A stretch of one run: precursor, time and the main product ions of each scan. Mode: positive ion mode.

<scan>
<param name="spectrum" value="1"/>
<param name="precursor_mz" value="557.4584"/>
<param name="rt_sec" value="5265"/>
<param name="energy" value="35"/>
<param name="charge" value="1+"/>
<masses>539.4787 521.5519 540.5491 522.5782 503.4510 423.3553 487.5776 387.4367 437.4175 451.5070 279.3333 473.5238 409.4611 416.4307 459.4606 267.2471 313.3358 504.4585 465.4927 415.3776 501.6910 397.4548 383.4064 488.5134 329.3208 369.3642 441.5023 253.2068</masses>
<heights>999 859 446 313 210 137 97 92 92 82 77 76 74 72 67 62 60 55 51 51 50 50 46 46 44 41 40 39</heights>
</scan>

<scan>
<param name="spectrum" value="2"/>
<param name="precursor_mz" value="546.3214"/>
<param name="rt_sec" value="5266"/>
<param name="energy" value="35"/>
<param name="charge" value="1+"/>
<masses>405.3644 406.3509 528.3469 529.3875 448.5201 380.3328 337.3026 503.2567 319.3967 351.4072</masses>
<heights>999 315 153 51 31 28 27 25 23 21</heights>
</scan>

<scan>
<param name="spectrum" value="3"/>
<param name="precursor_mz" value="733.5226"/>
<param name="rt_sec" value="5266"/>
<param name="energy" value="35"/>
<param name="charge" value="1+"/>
<masses>715.5945 641.5757 599.5195 221.0350 331.2330 353.3975 513.4911 611.4256 609.7353 616.5230 535.5012 689.7111 325.3391 345.2905 367.4253 519.5527 613.4294 570.3627 589.7959 351.1664 644.9971 291.7997 410.1357 507.4947 303.2648 718.3617 603.0439 666.7050</masses>
<heights>999 488 364 277 258 202 176 153 118 115 108 95 95 94 83 76 76 72 72 70 69 68 63 62 61 58 58 58</heights>
</scan>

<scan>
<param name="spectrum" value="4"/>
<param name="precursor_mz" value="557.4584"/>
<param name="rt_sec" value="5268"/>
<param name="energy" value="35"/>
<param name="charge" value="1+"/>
<masses>539.4892 521.5054 540.5296 522.5463 503.5473 415.3909 369.3058 451.5161 279.1885 501.5913 429.3672 419.4872 473.4816 303.3407 504.5019 441.4338 317.3912 327.3486 265.2252 433.4292 402.4672 383.3133 424.4662 488.4916 201.1483 397.3442 416.3583 413.4748</masses>
<heights>999 926 495 475 243 193 102 88 75 75 69 69 66 60 57 55 55 52 51 49 49 48 46 44 42 42 42 40</heights>
</scan>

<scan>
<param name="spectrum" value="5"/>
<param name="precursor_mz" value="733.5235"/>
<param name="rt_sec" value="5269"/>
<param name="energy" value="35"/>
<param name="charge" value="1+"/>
<masses>715.0582 599.4009 525.3923 513.5623 715.7155 670.6564 519.5079 221.2507 235.2468 641.4614 547.5279 461.3160 291.3568 687.5120 325.3703 385.1998 605.6978 381.4634 571.4885 611.4071 684.9023 233.1506 383.4396 688.5932 633.7457 223.2324 455.3325 629.9584</masses>
<heights>999 567 538 485 418 395 376 345 324 318 245 220 204 204 202 178 177 171 162 161 150 126 122 119 118 117 114 108</heights>
</scan>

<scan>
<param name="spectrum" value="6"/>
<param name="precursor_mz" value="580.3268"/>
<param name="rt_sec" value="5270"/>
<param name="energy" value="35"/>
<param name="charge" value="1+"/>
<masses>341.3108 287.2014 410.3425 439.3900 312.3652 482.2438 392.3245 269.2873 464.1198 561.3525 562.3276 409.6767 267.1808 213.2352 446.3278 225.0348 538.2076 563.2734 295.2873</masses>
<heights>999 833 512 363 320 308 226 211 158 107 65 50 37 35 31 29 25 24 23</heights>
</scan>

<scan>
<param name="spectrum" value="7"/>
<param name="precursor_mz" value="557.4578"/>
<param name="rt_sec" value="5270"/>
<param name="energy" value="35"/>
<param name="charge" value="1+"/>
<masses>539.4944 521.4869 540.6134 522.5125 503.5883 415.4426 487.4820 473.5756 387.3533 437.4218 409.3855 451.5021 395.4345 369.2270 278.8269 345.3680 265.1766 353.2347 313.3488 445.5026 317.3935 493.5556 504.4341 375.4578 331.3843 397.4369 293.2416 501.4639</masses>
<heights>999 824 362 350 158 139 120 92 88 78 76 70 55 55 54 51 48 48 47 46 45 40 40 40 39 39 39 39</heights>
</scan>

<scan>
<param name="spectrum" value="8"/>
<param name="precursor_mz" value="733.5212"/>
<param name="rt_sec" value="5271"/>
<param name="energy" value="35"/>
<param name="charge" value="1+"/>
<masses>715.5771 513.5695 599.4493 221.1541 325.3168 383.1794 641.5320 353.3491 525.5830 519.6167 455.3939 562.9754 351.3714 507.4628 652.3665 273.1639 276.9745 471.5153 307.2808 477.4917 601.5428 253.1469 623.4401 381.3274 491.4377 575.4362 505.2171 653.4957</masses>
<heights>999 589 526 358 356 336 301 286 239 181 164 138 135 132 122 121 111 111 107 102 99 97 95 93 90 89 84 82</heights>
</scan>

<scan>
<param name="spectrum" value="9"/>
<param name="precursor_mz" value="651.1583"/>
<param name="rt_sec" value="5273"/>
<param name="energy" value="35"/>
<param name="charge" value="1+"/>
<masses>271.1186 519.1531 433.1693 565.1027 475.1683 403.0868 632.1816 633.5925</masses>
<heights>999 760 60 49 43 33 27 23</heights>
</scan>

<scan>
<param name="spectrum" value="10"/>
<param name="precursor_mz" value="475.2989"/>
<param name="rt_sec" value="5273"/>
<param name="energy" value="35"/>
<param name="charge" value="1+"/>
<masses>419.2218 271.1973 363.1936 457.4171 447.2816 458.2770 429.2906 421.8195 445.4945 456.2639 173.1402 439.1984 331.3504 409.4010 434.1727 353.6874 321.3629 262.1310</masses>
<heights>999 469 403 275 74 74 60 48 47 39 38 30 26 24 23 23 22 21</heights>
</scan>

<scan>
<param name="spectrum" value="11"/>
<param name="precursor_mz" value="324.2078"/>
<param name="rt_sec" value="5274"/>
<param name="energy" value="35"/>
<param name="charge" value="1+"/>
<masses>268.1218 212.0450</masses>
<heights>999 36</heights>
</scan>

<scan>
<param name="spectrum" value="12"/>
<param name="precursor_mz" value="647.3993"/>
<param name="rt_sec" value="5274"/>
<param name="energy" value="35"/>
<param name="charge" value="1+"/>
<masses>629.0832 611.0507 351.2078 601.5196 404.0826 333.3220 629.7524 503.4020 508.2451 593.5114 437.2785 335.3575 541.3042 337.1253 420.3386 479.7507 253.9489 569.6290 587.6070 301.0929 293.2076 441.6995 616.1400 353.0380 603.4941 535.4760 513.0140 462.6530</masses>
<heights>999 605 257 223 215 146 132 107 98 88 86 73 72 69 65 61 61 61 57 57 57 57 57 57 53 53 52 52</heights>
</scan>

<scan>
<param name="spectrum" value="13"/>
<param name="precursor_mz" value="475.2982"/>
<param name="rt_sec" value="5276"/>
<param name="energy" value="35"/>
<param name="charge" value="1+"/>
<masses>419.2350 363.1100 271.1316 457.1281 439.6804 456.1980 429.2490 458.0234 333.1539 388.3252 321.9451</masses>
<heights>999 443 245 123 88 44 38 30 21 21 21</heights>
</scan>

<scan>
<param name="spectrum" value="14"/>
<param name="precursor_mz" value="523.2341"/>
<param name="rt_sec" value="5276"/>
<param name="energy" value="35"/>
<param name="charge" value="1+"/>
<masses>505.3864 177.0195 333.3893 451.5485 379.4503 487.5743 383.3875 465.5405 387.4111 308.8123 281.0953 467.4229 421.4361 476.1685 419.8021 479.4332 439.1318 463.1403 486.4767 420.6516 494.1761 367.4291 514.4317 337.2269 517.1196 493.4754 518.1442 329.1307</masses>
<heights>999 256 200 169 167 165 165 142 123 123 119 110 108 103 103 97 96 96 91 91 90 83 83 83 83 77 77 76</heights>
</scan>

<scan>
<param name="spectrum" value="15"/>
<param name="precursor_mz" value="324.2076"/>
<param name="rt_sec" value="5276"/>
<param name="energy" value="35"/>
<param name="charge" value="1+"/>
<masses>268.1512 212.0558</masses>
<heights>999 36</heights>
</scan>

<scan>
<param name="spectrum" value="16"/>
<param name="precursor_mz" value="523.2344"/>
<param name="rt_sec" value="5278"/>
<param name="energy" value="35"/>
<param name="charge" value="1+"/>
<masses>504.4047 177.1655 505.4663 338.3899 377.2996 449.1233 453.4332 213.1861 479.4619 473.1200 356.4357 503.5003 229.1523 494.2479 311.2113 482.1711 325.1165 329.3976 260.2228 304.1110 178.9908 335.2311 407.3691 177.8965 183.0288 302.0489 476.5068 267.1267</masses>
<heights>999 693 633 605 231 230 214 199 199 191 188 188 176 165 153 142 142 132 131 130 130 130 130 130 130 119 119 119</heights>
</scan>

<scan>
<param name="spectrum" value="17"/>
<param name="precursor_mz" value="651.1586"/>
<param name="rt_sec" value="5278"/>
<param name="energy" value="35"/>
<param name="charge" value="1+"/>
<masses>271.0859 519.2337 433.0747 565.1668 632.4510 403.3892 633.5178 475.1882</masses>
<heights>999 643 89 76 55 32 29 22</heights>
</scan>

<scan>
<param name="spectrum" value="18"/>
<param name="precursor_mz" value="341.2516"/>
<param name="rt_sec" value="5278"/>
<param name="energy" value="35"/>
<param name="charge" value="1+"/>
<masses>323.2526 247.2339 135.0924 305.2629 121.0093 299.2900 173.0107 159.1019 259.1915 187.1292 149.0878 169.0511 312.7920</masses>
<heights>999 75 56 42 41 34 28 23 22 21 20 20 20</heights>
</scan>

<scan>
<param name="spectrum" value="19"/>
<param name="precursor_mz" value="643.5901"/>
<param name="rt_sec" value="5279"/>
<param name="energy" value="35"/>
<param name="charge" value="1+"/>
<masses>625.3914 615.3262 528.1473 500.9244 600.2612 395.4296 500.0806 579.1946 407.0293 468.2587 424.4603 624.2014 373.1359 427.4067 607.8184 422.7724 472.0248 405.2275 564.4758 336.7458 501.8572 637.3157 364.3363 290.9468 441.3018 477.4063</masses>
<heights>999 238 215 205 205 182 182 182 179 170 170 167 159 158 158 147 146 138 135 134 134 134 122 99 98 75</heights>
</scan>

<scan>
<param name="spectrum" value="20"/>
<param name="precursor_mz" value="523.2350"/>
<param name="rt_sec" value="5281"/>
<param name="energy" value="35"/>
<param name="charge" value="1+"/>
<masses>505.3080 177.1364 311.2156 491.1180 467.3828 353.0879 432.2849 241.1324 477.2829 373.1996 492.3162 226.2301 499.5261 397.6641 183.9770 220.8763 462.0542 265.1014 351.3779 415.3829 504.1279 523.2352 508.0755 339.0023 331.3187 356.7558 476.2148</masses>
<heights>999 194 169 144 116 97 82 81 77 72 68 67 66 62 62 62 62 57 57 57 52 52 52 48 47 42 42</heights>
</scan>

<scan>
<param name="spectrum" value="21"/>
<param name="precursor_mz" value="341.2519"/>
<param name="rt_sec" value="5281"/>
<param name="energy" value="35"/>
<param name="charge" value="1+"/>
<masses>323.2632 247.2829 299.2692 121.0179 135.0536 313.0289 157.0307 173.0601 305.1845 149.0084 187.0721 245.2161</masses>
<heights>999 54 42 36 34 33 31 30 27 26 24 22</heights>
</scan>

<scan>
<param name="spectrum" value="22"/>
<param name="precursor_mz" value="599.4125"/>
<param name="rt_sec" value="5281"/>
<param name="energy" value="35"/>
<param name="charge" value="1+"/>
<masses>507.5317 581.4443 221.2030 563.4108 365.2901 259.2770 281.1755 527.3774 433.2203 325.2313 209.1857 459.3885 206.8660 359.4146 532.6585 235.2888 441.1303 499.5805 364.2548 233.1156 538.2734 572.2121 493.3893 525.4788 287.3026 177.0530 401.4935 556.5430</masses>
<heights>999 844 293 235 80 74 73 72 65 57 56 55 53 51 51 49 48 47 46 43 42 41 39 39 36 35 33 33</heights>
</scan>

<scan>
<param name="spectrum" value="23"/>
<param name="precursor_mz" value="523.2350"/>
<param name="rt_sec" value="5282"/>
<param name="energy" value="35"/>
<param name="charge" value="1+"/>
<masses>505.3961 506.3425 507.4612 446.4598 310.3354 210.8851 464.9050 282.1063 482.6519 179.0565 452.6898 471.3163 456.8026 232.8979 467.7316 252.8409 283.2455 427.3798 297.3159 281.2632 496.2117 515.4908 382.2899</masses>
<heights>999 867 545 359 328 279 237 231 217 215 199 199 195 183 183 170 167 166 150 134 134 134 85</heights>
</scan>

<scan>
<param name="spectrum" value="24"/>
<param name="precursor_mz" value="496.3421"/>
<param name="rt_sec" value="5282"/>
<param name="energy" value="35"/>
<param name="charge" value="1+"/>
<masses>478.4255 184.0695 258.1673</masses>
<heights>999 325 28</heights>
</scan>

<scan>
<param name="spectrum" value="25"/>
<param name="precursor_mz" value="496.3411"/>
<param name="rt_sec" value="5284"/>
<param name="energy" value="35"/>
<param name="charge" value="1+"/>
<masses>478.4586 184.0334</masses>
<heights>999 319</heights>
</scan>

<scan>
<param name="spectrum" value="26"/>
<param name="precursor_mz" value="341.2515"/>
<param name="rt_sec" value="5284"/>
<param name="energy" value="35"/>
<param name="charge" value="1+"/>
<masses>323.3322 247.2511 121.0179 135.0299 299.3018 305.3755 173.0203</masses>
<heights>999 65 58 56 36 29 21</heights>
</scan>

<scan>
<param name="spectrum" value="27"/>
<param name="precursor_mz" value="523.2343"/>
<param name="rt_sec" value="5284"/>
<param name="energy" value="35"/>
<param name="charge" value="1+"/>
<masses>506.6639 447.4794 329.3390 466.2391 505.7043 271.1219 464.7249 515.0778 365.3785 251.1894 444.4114 414.2754 215.0336 268.7820 177.0409 482.9880 401.1964 428.4714 162.8297 263.0261 272.3186 507.3038 255.1088 493.3065 439.4227</masses>
<heights>999 549 515 473 456 427 411 398 354 336 335 294 277 277 258 227 219 182 181 181 181 177 161 146 104</heights>
</scan>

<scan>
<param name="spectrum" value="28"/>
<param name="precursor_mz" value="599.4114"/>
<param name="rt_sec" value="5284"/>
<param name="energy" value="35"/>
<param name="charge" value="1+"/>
<masses>507.5074 581.4758 221.1123 391.3389 563.5613 203.1850 299.3264 331.2314 553.3421 431.3044 401.2739 189.0461 373.3283 263.2094 489.4590 525.5983 545.6679 377.2889 454.9703 515.6147 427.4337 407.4088 352.9366 359.4286 225.2571 247.1978 385.6860 249.7814</masses>
<heights>999 686 244 179 166 101 80 73 73 68 61 59 57 52 51 49 46 46 46 44 40 40 39 38 33 33 32 31</heights>
</scan>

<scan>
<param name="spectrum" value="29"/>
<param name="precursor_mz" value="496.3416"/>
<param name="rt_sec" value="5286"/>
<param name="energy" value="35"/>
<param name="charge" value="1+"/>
<masses>478.4157 184.0328</masses>
<heights>999 372</heights>
</scan>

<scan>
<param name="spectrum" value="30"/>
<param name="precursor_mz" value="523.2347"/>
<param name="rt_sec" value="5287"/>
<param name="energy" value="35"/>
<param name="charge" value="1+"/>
<masses>506.3373 505.5812 498.8506 441.2457 284.2530 339.2949 237.1568 477.1953 467.4730 478.2335 377.1646 338.1714 427.3532 178.0499 484.4114 196.0589 403.3497 471.8086 463.3542 300.2010 312.3804</masses>
<heights>999 369 330 313 307 218 196 185 174 151 140 129 129 118 117 117 106 97 95 95 83</heights>
</scan>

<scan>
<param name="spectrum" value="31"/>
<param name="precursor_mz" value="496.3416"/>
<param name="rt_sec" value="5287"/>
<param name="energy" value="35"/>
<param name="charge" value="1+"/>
<masses>479.5057 478.4078 183.9983 185.0573 441.2905</masses>
<heights>999 555 424 81 64</heights>
</scan>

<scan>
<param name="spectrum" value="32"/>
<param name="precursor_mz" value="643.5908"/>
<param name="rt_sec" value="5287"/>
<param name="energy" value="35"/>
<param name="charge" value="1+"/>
<masses>625.4188 626.4639 569.5685 607.6885 462.9099 474.2747 615.8416 622.9327 634.5804 341.8090 526.2822 391.4630 534.3711 614.9941 504.2960 253.2712 461.6597 348.9744 583.3156 529.3252 428.3033 567.3184 370.8771 335.6760 571.3429 499.3047 362.1349 547.4328</masses>
<heights>999 137 119 105 94 93 73 73 69 69 69 68 64 60 60 56 56 56 53 52 52 52 52 49 48 48 47 44</heights>
</scan>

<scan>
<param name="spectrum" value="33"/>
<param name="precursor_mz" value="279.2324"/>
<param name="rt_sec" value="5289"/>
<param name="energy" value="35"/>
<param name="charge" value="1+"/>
<masses>261.2869 243.2074 209.1217 94.9456 123.0173 223.2371 137.0417 151.1418 195.1573 165.0720 163.0976 191.0882 109.0267 179.1711 181.1054 177.1097 173.1143 167.0139 221.0814 187.2033 149.0597 80.9278 147.0530 135.0404 121.0081 133.0287 219.2614 237.2149</masses>
<heights>999 789 382 272 260 231 228 226 209 203 195 172 171 171 164 158 150 144 137 127 121 114 111 97 95 89 86 85</heights>
</scan>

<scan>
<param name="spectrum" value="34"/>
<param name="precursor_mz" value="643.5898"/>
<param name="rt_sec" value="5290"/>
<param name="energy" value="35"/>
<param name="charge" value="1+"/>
<masses>625.4207 593.9614 619.6376 314.8531 607.2042 476.7626 611.5368 371.0474 499.2818 603.1313 635.2678 349.1417 608.2598 317.0502 626.3509 597.1722 389.6511 469.5502 598.5462 583.5520 518.5938 545.3939 190.9083 529.7232 599.4991 546.0457 473.2988 509.5850</masses>
<heights>999 156 124 120 118 106 87 83 74 70 65 64 61 61 61 56 52 52 52 51 47 44 43 43 38 38 34 34</heights>
</scan>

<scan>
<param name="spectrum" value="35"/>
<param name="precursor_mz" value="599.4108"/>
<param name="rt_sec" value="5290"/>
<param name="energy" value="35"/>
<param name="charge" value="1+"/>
<masses>507.4367 581.5145 221.1563 563.2787 441.4000 281.3017 525.4908 247.2080 580.8795 541.2742 345.0981 553.5984 401.1878 427.2003 223.2361 347.3077 392.3372 219.0839 373.3445 419.1573 552.2924 545.6238 470.7654 423.4368 399.1719 417.3902 556.0150 379.1057</masses>
<heights>999 933 345 141 117 111 90 89 69 66 65 63 59 58 54 53 49 46 46 46 44 43 41 41 40 40 38 38</heights>
</scan>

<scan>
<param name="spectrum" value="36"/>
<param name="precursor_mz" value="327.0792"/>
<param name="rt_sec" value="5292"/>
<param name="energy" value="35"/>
<masses>309.2865 233.0052 215.0094 229.1488 228.0851 152.9322 251.0928 308.6803 249.2090 291.2544 227.1055 213.1378 143.0092 128.9801 151.9897 171.0794 281.2185 155.0850 234.1037 299.3453 216.1348 270.2479 199.1444 110.9975 96.9385 169.0641</masses>
<heights>999 418 394 184 134 121 104 103 93 90 74 60 57 48 43 38 37 35 33 31 31 29 25 25 22 22</heights>
</scan>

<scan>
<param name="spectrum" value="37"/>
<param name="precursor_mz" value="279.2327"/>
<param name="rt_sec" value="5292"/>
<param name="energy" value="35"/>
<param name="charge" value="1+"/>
<masses>261.2774 243.2675 209.0698 94.9852 221.1245 151.1367 123.0135 137.0219 165.0919 167.0451 223.1884 195.0964 235.0275 181.0325 161.1255 109.0394 177.1509 163.1055 149.0936 80.9264 179.1148 193.0058 205.1849 173.0535 237.2286 133.0983 187.2032 135.1107</masses>
<heights>999 681 313 278 257 245 236 207 194 183 183 179 166 147 145 140 135 135 130 130 130 125 125 120 120 116 115 110</heights>
</scan>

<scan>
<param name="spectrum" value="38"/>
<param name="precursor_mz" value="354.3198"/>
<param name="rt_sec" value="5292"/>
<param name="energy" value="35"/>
<masses>313.1865 331.1328 336.3250 295.1613 129.0644 280.3346</masses>
<heights>999 514 111 79 24 21</heights>
</scan>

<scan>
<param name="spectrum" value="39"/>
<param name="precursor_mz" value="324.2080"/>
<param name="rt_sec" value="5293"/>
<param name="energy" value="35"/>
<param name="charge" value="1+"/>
<masses>268.1828 212.1299</masses>
<heights>999 32</heights>
</scan>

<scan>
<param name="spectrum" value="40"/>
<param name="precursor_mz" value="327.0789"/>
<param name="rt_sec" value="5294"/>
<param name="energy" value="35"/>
<masses>309.1821 215.0304 232.9885 229.1714 228.0955 153.0353 291.2047 251.0117 249.2395 227.0856 152.0428 213.1985 171.0641 142.9219 128.9543 234.1449 281.3227 155.0361 111.0016 216.0561 199.1634</masses>
<heights>999 493 433 183 132 123 103 99 83 69 59 50 50 47 43 43 35 33 27 27 20</heights>
</scan>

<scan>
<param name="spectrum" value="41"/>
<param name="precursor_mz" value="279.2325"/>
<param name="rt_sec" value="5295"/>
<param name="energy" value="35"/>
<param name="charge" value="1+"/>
<masses>261.2585 243.1683 221.1987 209.2006 94.9871 195.1518 149.0952 223.1904 136.9815 151.0868 122.9839 161.2001 177.1390 179.1180 166.9169 173.0480 187.1560 165.1323 108.9988 121.0012 193.0543 133.0395 181.0577 147.0562 235.1516 219.2308 80.9539 135.1180</masses>
<heights>999 577 303 292 240 232 230 203 201 194 183 170 166 151 151 147 136 132 130 128 124 117 116 113 113 112 111 110</heights>
</scan>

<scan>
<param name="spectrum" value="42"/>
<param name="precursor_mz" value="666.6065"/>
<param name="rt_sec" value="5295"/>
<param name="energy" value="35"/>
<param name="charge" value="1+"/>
<masses>648.1398 643.3946 428.2401 625.1301 285.2042 321.3284 628.3773 597.8826 441.2698 649.5267 562.4238 503.1690 555.5783 439.7053 451.2951 613.2518 525.2766 574.3598 650.1293 604.0419 520.8600 358.4278 614.8583 550.3995 330.0865 378.0864 620.2383 458.1346</masses>
<heights>999 925 809 689 610 579 572 516 511 511 485 454 454 453 453 453 448 422 421 420 391 361 329 329 328 328 301 296</heights>
</scan>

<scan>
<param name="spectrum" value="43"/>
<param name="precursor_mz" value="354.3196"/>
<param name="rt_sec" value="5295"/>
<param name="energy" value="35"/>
<masses>313.2610 331.0945 336.3582 295.1663 128.9216</masses>
<heights>999 497 141 44 20</heights>
</scan>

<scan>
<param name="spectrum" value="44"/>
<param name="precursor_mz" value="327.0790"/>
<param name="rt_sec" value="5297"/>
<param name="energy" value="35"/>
<masses>309.1563 233.0530 215.0023 229.1551 228.0955 152.9594 251.0768 291.2126 227.1993 249.2140 171.1131 234.1875 129.0362 152.0228 213.0936 143.0585 281.2625 270.2930 111.0020 216.0227 199.1597 155.0163 174.9588 96.9803</masses>
<heights>999 579 544 252 178 143 138 101 87 75 66 62 58 55 55 45 35 29 29 28 27 22 22 21</heights>
</scan>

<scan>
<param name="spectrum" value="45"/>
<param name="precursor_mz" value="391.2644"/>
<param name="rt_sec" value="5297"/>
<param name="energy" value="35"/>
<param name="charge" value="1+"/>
<masses>373.2935 148.9559 279.0667 317.2409 209.1147 282.2024 308.1873 355.3476 307.2914 281.1762 207.1486 363.2834 161.1170 331.1174 199.2486 241.2802 345.4120 235.2481 197.1438 295.2581 275.1584 167.0679 305.3197 342.4239 271.2867 333.3467 233.1642 219.1468</masses>
<heights>999 242 151 131 110 109 96 95 93 89 86 80 80 76 76 68 67 66 65 65 63 62 62 61 61 56 53 52</heights>
</scan>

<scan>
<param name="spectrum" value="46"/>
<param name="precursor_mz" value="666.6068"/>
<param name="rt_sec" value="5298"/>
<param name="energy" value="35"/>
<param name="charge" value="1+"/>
<masses>648.1137 643.1553 439.2234 651.3883 576.4904 287.2546 629.4147 562.5020 630.3353 631.1169 396.3290 597.8012 503.4697 409.1229 427.2737 462.2455 328.7144 230.0659 574.5234 271.0438 620.0482 384.2808 449.7849 532.6873 341.1523 634.6334 208.1776 267.1074</masses>
<heights>999 508 269 241 223 217 211 211 208 183 164 161 154 144 134 134 134 124 124 124 123 122 112 104 104 104 94 94</heights>
</scan>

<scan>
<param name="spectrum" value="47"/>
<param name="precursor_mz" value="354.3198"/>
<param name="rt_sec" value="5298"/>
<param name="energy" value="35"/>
<masses>313.2858 331.1939 336.3676 295.1839 129.0512</masses>
<heights>999 593 176 66 29</heights>
</scan>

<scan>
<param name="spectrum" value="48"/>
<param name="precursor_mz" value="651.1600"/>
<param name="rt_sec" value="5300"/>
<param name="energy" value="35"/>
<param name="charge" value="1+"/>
<masses>271.1277 519.2036 565.1965 475.2313 633.4582 433.2463 501.0301</masses>
<heights>999 782 83 69 67 54 25</heights>
</scan>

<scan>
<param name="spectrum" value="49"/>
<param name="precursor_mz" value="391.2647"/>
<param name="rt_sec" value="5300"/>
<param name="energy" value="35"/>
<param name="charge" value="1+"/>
<masses>373.3081 335.2254 235.2981 144.9962 279.1169 148.9775 295.2561 251.3029 199.2146 355.2282 261.2470 183.0970 233.2122 213.1538 221.2270 227.2416 223.2361 171.1049 249.2283 291.1724 307.2363 292.8597 311.3716 207.1086 245.3072 305.2131 181.1715 331.3044</masses>
<heights>999 203 135 127 122 105 93 93 86 85 81 79 76 75 71 70 69 67 64 60 60 60 51 51 47 46 44 43</heights>
</scan>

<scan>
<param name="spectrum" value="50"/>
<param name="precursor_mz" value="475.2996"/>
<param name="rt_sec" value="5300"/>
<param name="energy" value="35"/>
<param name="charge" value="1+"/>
<masses>419.1648 363.2625 457.3535 271.1332 343.6945 206.8516 461.3969 239.0908 434.6516 176.1913 324.7742 406.3283</masses>
<heights>999 235 114 104 40 31 27 24 23 23 22 20</heights>
</scan>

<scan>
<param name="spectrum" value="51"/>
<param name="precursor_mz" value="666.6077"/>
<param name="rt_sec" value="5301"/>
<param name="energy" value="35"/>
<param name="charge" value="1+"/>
<masses>648.4673 642.6483 562.3254 433.3117 607.2221 657.4692 504.2131 649.4729 579.5408 581.5844 539.6152 219.1442 512.6183 633.8359 611.3044 203.0932 330.3187 249.3049 651.5259 321.1462 616.7932 456.1268 412.6741 584.3545 398.9598 547.3784 431.4990</masses>
<heights>999 227 193 181 156 156 147 147 145 139 138 129 129 120 120 102 102 102 102 93 93 93 84 84 75 75 67</heights>
</scan>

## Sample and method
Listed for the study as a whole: Petroselinum crispum, blank sample
Acquired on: LTQ-FT (Thermo Fisher Scientific)
Sample: treatment: cultivation shelf grown; tissue: shoot; cultivar: Paramount; organism: Petroselinum crispum
Study: LC-MS analysis of parsley
Repository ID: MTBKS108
